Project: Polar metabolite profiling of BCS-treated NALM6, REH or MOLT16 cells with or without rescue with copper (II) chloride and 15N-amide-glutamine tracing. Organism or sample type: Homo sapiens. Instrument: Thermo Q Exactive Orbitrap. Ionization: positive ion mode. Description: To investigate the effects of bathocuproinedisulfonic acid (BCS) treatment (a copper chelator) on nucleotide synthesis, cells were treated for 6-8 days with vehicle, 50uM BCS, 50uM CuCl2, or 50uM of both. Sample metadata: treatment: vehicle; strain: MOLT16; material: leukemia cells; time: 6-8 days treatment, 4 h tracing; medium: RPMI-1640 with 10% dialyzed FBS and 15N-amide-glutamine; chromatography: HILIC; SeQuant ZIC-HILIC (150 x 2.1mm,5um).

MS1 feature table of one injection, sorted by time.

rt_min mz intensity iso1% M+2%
8.20 108.032 1.1e5 - -
8.22 151.050 1.9e5 - -
8.22 138.032 1.4e5 - -
8.22 528.101 1.2e5 - -
8.22 272.087 9.5e4 - -
8.25 214.071 9.6e5 - -
8.25 172.061 4.9e5 - -
8.25 347.087 4.4e5 - -
8.25 433.330 2.2e5 - -
8.25 198.186 1.6e5 - -
8.25 327.007 1.5e5 - -
8.25 334.112 1.3e5 - -
8.25 346.075 1.2e5 - -
8.27 160.061 1.0e6 - -
8.27 192.058 4.6e5 - -
8.27 192.041 3.5e5 - -
8.27 269.039 2.2e5 - -
8.27 330.047 1.8e5 - -
8.27 306.013 1.6e5 - -
8.27 279.117 1.5e5 - -
8.27 209.003 1.1e5 - -
8.30 260.076 7.7e5 - -
8.30 305.000 5.1e5 - -
8.30 180.087 4.8e5 - -
8.30 500.105 3.6e5 - -
8.30 271.092 3.0e5 - -
8.30 290.098 2.8e5 - -
8.30 177.088 2.8e5 - -
8.30 88.039 2.5e5 - -
8.30 277.073 2.1e5 - -
8.30 269.076 2.0e5 - -
8.30 229.957 2.0e5 - -
8.30 438.099 1.8e5 - -
8.30 101.071 1.7e5 - -
8.30 502.121 1.6e5 - -
8.30 498.109 1.5e5 - -
8.30 263.024 1.4e5 - -
8.30 129.066 1.4e5 - -
8.30 368.117 1.3e5 - -
8.30 290.240 1.2e5 - -
8.30 196.028 1.0e5 - -
8.30 306.100 9.7e4 - -
8.32 298.093 7.2e5 - -
8.32 143.045 6.9e5 - -
8.32 84.044 6.8e5 - -
8.32 331.043 5.8e5 - -
8.32 234.097 4.7e5 - -
8.32 326.087 4.2e5 - -
8.32 300.993 4.0e5 - -
8.32 262.102 3.3e5 - -
8.32 332.096 3.2e5 - -
8.32 280.101 2.8e5 - -
8.32 196.061 2.7e5 - -
8.32 333.059 2.3e5 - -
8.32 181.061 2.2e5 - -
8.32 349.087 2.1e5 - -
8.32 280.114 2.0e5 - -
8.32 518.151 1.6e5 - -
8.32 297.097 1.6e5 - -
8.32 125.035 1.5e5 - -
8.32 344.993 1.4e5 - -
8.32 199.145 1.3e5 - -
8.32 373.122 1.3e5 - -
8.32 340.986 1.3e5 - -
8.32 456.070 1.2e5 - -
8.32 188.092 1.1e5 - -
8.32 244.092 1.0e5 - -
8.32 451.118 1.0e5 - -
8.35 303.048 8.4e5 21 -
8.35 190.071 8.3e5 - -
8.35 472.109 7.2e5 - -
8.35 234.060 6.2e5 - -
8.35 204.087 5.6e5 - -
8.35 399.086 5.0e5 - -
8.35 199.072 4.7e5 - -
8.35 177.051 2.5e5 - -
8.35 302.052 2.4e5 - -
8.35 254.069 2.2e5 - -
8.35 322.007 1.9e5 - -
8.35 383.091 1.8e5 - -
8.35 325.029 1.8e5 - -
8.35 471.113 1.8e5 - -
8.35 264.107 1.7e5 - -
8.35 241.082 1.5e5 - -
8.37 208.082 7.4e5 - -
8.37 192.063 2.3e5 - -
8.39 315.079 7.4e5 - -
8.39 193.048 2.6e5 - -
8.39 249.060 2.0e5 - -
8.42 277.128 5.9e5 - -
8.42 294.100 3.9e5 - -
8.42 276.194 1.8e5 - -
8.42 231.050 1.7e5 - -
8.42 407.020 1.6e5 - -
8.44 354.082 6.7e5 - -
8.44 277.102 6.1e5 - -
8.44 463.119 4.6e5 - -
8.44 430.090 4.4e5 33 -
8.44 160.024 3.1e5 - -
8.44 358.054 2.3e5 - -
8.44 378.101 2.3e5 - -
8.44 364.097 2.2e5 - -
8.44 357.081 2.0e5 - -
8.44 319.123 1.9e5 - -
8.44 380.117 1.7e5 - -
8.44 380.166 1.4e5 - -
8.44 214.082 1.4e5 - -
8.44 279.058 1.4e5 - -
8.44 262.999 1.3e5 - -
8.44 123.100 1.3e5 - -
8.44 445.108 1.3e5 - -
8.47 261.071 6.2e5 - -
8.47 397.072 5.0e5 - -
8.47 140.034 4.6e5 - -
8.47 216.087 3.3e5 - -
8.47 301.052 2.6e5 - -
8.47 232.093 2.2e5 - -
8.47 230.006 1.8e5 - -
8.47 301.101 1.7e5 - -
8.47 329.004 1.4e5 - -
8.47 332.060 1.4e5 - -
8.49 204.050 7.0e5 - -
8.49 223.092 5.9e5 - -
8.49 333.092 5.7e5 - -
8.49 195.062 4.2e5 - -
8.49 359.071 4.1e5 - -
8.49 291.081 3.6e5 - -
8.49 313.033 3.6e5 - -
8.49 200.056 2.7e5 - -
8.49 320.096 1.8e5 - -
8.49 349.075 1.8e5 - -
8.49 219.057 1.5e5 - -
8.49 410.082 1.5e5 - -
8.49 231.061 1.4e5 - -
8.49 170.118 1.3e5 - -
8.49 331.112 1.1e5 - -
8.52 288.070 8.1e5 - -
8.52 239.139 4.6e5 - -
8.52 206.102 4.3e5 - -
8.52 243.047 4.1e5 - -
8.52 336.072 3.9e5 - -
8.52 147.040 3.4e5 - -
8.52 234.076 3.2e5 - -
8.52 186.040 2.8e5 - -
8.52 482.094 1.9e5 - -
8.52 200.017 1.9e5 - -
8.52 229.043 1.9e5 - -
8.52 362.107 1.9e5 - -
8.52 300.069 1.8e5 - -
8.52 385.086 1.7e5 - -
8.52 401.212 1.7e5 - -
8.52 302.097 1.6e5 - -
8.52 224.017 1.6e5 - -
8.52 143.034 1.6e5 - -
8.52 243.060 1.5e5 - -
8.54 291.051 7.0e5 - -
8.54 316.063 5.4e5 - -
8.54 176.056 4.6e5 - -
8.54 308.077 4.4e5 - -
8.54 368.038 4.3e5 - -
8.54 345.041 3.7e5 - -
8.54 346.123 3.5e5 - -
8.54 319.045 3.3e5 - -
8.54 158.045 3.1e5 - -
8.54 286.054 2.9e5 - -
8.54 183.077 2.8e5 - -
8.54 319.018 2.7e5 - -
8.54 337.076 2.4e5 - -
8.54 285.070 2.3e5 - -
8.54 118.050 2.2e5 - -
8.54 244.042 2.2e5 - -
8.54 314.084 2.2e5 - -
8.54 273.058 2.0e5 - -
8.54 274.053 1.9e5 - -
8.54 419.005 1.7e5 - -
8.54 290.055 1.7e5 - -
8.54 85.028 1.6e5 - -
8.54 251.051 1.6e5 - -
8.54 379.097 1.4e5 - -
8.54 363.102 1.2e5 - -
8.54 272.087 1.1e5 - -
8.56 150.076 1.0e6 - -
8.56 469.038 1.0e6 - -
8.56 464.083 9.0e5 - -
8.56 255.061 8.9e5 - -
8.56 246.060 8.2e5 - -
8.56 142.050 7.8e5 - -
8.56 337.030 7.3e5 - -
8.56 318.080 7.2e5 - -
8.56 346.056 6.6e5 - -
8.56 265.102 4.5e5 - -
8.56 291.068 4.0e5 - -
8.56 218.066 3.8e5 - -
8.56 363.083 3.7e5 - -
8.56 341.027 3.7e5 - -
8.56 274.091 3.6e5 - -
8.56 180.051 3.2e5 - -
8.56 386.048 2.9e5 - -
8.56 323.107 2.9e5 - -
8.56 324.091 2.8e5 - -
